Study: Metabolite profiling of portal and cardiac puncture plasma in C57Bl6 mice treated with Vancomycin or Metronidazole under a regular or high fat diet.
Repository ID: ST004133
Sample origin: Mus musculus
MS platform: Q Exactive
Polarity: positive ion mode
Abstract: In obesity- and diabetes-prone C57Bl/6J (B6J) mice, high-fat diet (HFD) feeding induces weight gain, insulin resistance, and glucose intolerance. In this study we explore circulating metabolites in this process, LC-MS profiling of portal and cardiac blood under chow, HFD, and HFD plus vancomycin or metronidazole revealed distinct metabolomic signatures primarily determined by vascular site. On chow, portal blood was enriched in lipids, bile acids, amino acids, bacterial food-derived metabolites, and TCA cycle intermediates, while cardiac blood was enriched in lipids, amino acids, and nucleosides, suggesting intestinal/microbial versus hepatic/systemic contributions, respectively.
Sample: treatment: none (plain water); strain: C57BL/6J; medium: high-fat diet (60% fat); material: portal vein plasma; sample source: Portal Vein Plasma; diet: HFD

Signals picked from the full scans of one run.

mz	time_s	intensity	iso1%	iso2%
284.329	356	4.9e5	22	-
226.142	356	4.0e5	-	-
560.323	357	1.7e5	27	-
230.246	357	6.9e5	15	-
216.031	357	1.6e6	9	-
331.037	357	5.4e5	12	9
369.136	358	2.1e5	-	-
529.703	358	1.6e5	90	-
231.169	358	1.5e6	13	-
615.450	358	2.2e5	70	-
278.246	358	2.1e5	26	-
224.111	358	1.6e5	-	-
80.024	358	7.3e5	-	-
402.355	358	1.7e5	30	-
172.205	359	2.2e5	-	-
474.253	359	2.0e5	22	-
144.981	360	2.4e6	-	-
146.979	360	1.5e6	5	-
80.024	360	7.0e5	-	-
339.204	360	5.4e5	21	-
314.303	360	2.6e5	20	-
150.054	360	2.1e5	-	-
218.047	360	1.7e6	8	4
80.024	360	7.7e5	-	-
509.157	361	6.8e5	22	4
282.047	361	2.2e5	-	-
182.189	361	2.3e5	21	-
140.999	362	3.1e5	-	-
630.165	362	2.5e5	40	-
217.153	362	2.6e6	12	-
186.221	362	4.7e5	10	-
353.220	362	2.0e6	22	3
465.811	362	1.6e6	14	106
469.807	362	5.2e5	14	-
463.813	362	4.6e5	16	-
506.838	362	2.1e5	-	-
81.017	363	1.5e6	-	-
195.148	363	2.8e5	-	-
139.020	363	2.6e5	-	-
508.836	363	1.9e5	-	-
231.115	363	6.4e5	-	-
198.184	363	5.3e5	-	-
96.769	363	3.3e5	-	-
773.154	363	7.0e5	37	-
391.072	363	2.5e5	27	-
103.053	363	1.6e5	-	-
409.063	364	1.0e6	19	12
202.215	364	6.1e5	-	-
425.037	364	3.8e5	11	-
306.240	364	1.9e5	-	-
579.212	364	1.7e5	-	-
510.356	364	1.6e5	82	-
262.036	364	2.1e5	-	-
544.378	364	1.6e5	122	-
171.148	364	4.8e5	-	-
637.463	364	2.2e5	-	-
302.212	364	1.5e6	19	7
131.155	364	4.2e5	9	-
364.119	365	1.6e6	-	-
295.285	365	1.6e6	18	31
81.017	365	1.6e6	-	-
180.086	365	3.5e5	-	-
162.075	365	3.4e5	-	-
135.101	365	2.7e5	-	-
114.066	365	1.9e5	-	-
319.220	365	2.0e5	-	-
140.070	365	1.7e5	-	-
228.267	365	2.8e6	16	-
183.091	365	1.6e5	-	-
250.078	366	1.3e6	12	-
432.277	366	1.6e6	22	4
202.052	366	5.6e5	9	-
143.153	366	3.8e5	-	-
87.055	366	2.4e5	-	-
116.106	366	1.7e5	-	-
300.197	367	1.2e6	17	6
342.137	367	6.5e5	-	-
364.119	367	5.4e5	-	-
124.086	367	4.5e5	-	-
437.233	367	1.6e5	22	-
228.096	367	1.5e6	12	-
430.227	367	7.7e5	16	-
102.127	368	5.5e5	-	-
628.324	368	4.0e5	29	9
300.287	368	3.6e5	22	-
274.089	368	3.6e5	-	-
477.167	368	2.7e5	22	-
516.298	368	1.2e6	-	-
173.106	368	8.9e5	13	-
136.075	368	2.1e5	15	-
102.127	369	5.4e5	7	-
206.080	369	3.2e5	-	-
245.088	369	3.1e5	-	-
173.077	369	3.0e5	-	-
517.302	369	3.0e5	20	-
521.254	369	2.5e5	-	-
544.330	369	1.7e5	-	-
292.225	370	2.3e5	-	-
102.127	370	5.2e5	-	-
101.070	370	4.6e5	-	-
124.075	370	4.0e5	-	-
171.185	370	5.6e5	-	-
75.099	370	2.5e5	-	-
221.044	370	1.9e5	-	-
360.147	370	1.8e5	-	-
139.122	370	4.0e5	-	-
286.153	370	3.3e5	19	-
100.111	370	2.7e5	-	-
144.174	370	2.4e5	-	-
365.102	371	2.0e6	10	-
86.059	371	6.4e5	-	-
173.200	371	2.2e5	-	-
152.053	371	1.9e5	-	-
126.021	371	2.4e6	-	-
232.062	371	2.0e6	-	-
204.016	371	6.3e5	-	-
189.122	371	5.7e5	-	-
183.111	371	3.0e5	-	-
343.121	372	1.3e6	17	-
255.078	372	6.2e5	-	-
103.053	372	2.4e6	-	-
354.135	372	8.4e5	-	-
474.202	372	6.2e5	-	-
369.381	372	8.4e5	-	-
91.053	373	1.1e6	-	-
77.037	373	1.5e6	-	-
123.060	373	1.5e6	-	-
207.055	374	2.5e6	-	-
208.042	374	1.7e6	-	-
639.872	374	1.5e6	-	-
208.048	374	8.3e5	-	-
203.040	374	7.0e5	-	-
118.064	374	2.7e6	-	-
105.064	374	2.4e6	-	-
230.043	374	2.1e6	-	-
282.060	374	9.5e5	-	-
533.241	374	7.9e5	-	-
77.037	375	1.5e6	-	-
91.053	375	1.4e6	-	-
408.259	375	8.0e5	-	-
78.045	375	7.7e5	-	-
131.059	375	6.6e5	-	-
144.080	375	1.9e6	-	-
408.254	375	9.3e5	-	-
160.027	375	7.8e5	-	-
159.967	376	1.9e6	-	-
127.020	376	1.7e6	-	-
319.109	376	6.0e5	-	-
159.970	377	8.1e5	-	-
159.910	377	3.8e5	-	-
523.045	377	1.1e6	-	-
143.048	377	1.1e6	-	-
239.147	377	5.5e5	-	-
108.011	378	2.4e6	-	-
773.068	378	8.4e5	-	-
628.071	378	6.7e5	-	-
378.044	378	5.0e5	-	-
376.048	378	2.8e6	-	-
273.016	378	6.8e5	-	-
309.178	378	5.9e5	-	-
627.076	378	4.5e5	-	-
751.088	378	4.3e5	-	-
127.021	378	2.2e6	-	-
398.030	378	1.6e6	-	-
149.999	378	5.3e5	-	-
145.169	379	5.6e5	-	-
139.122	379	4.7e5	-	-
122.096	379	3.2e5	-	-
96.371	379	2.1e5	-	-
130.158	379	8.6e5	-	-
319.109	379	7.0e5	-	-
681.487	379	2.2e5	-	-
163.132	379	7.4e5	-	-
140.999	379	3.5e5	-	-
168.051	379	1.9e5	-	-
502.290	379	2.7e6	29	-
126.027	379	1.3e6	-	-
286.272	379	4.2e5	-	-
198.184	380	4.5e5	-	-
87.055	380	2.3e5	-	-
331.121	380	2.0e5	-	-
189.029	380	1.6e5	-	-
158.026	380	1.1e6	-	-
83.060	380	4.8e5	-	-
467.294	380	2.5e5	-	-
341.081	380	2.1e5	-	-
151.096	380	5.5e5	-	-
554.380	380	1.6e5	-	-
169.985	380	8.7e5	-	-
146.979	380	6.0e5	-	-
257.093	380	5.2e5	-	-
141.065	380	4.7e5	-	-
240.179	380	2.6e5	-	-
104.061	381	4.9e5	-	-
143.153	381	4.1e5	-	-
199.041	381	2.0e5	-	-
115.122	381	2.0e5	-	-
256.174	381	1.8e5	-	-
524.272	381	1.7e5	-	-
284.205	381	1.6e5	-	-
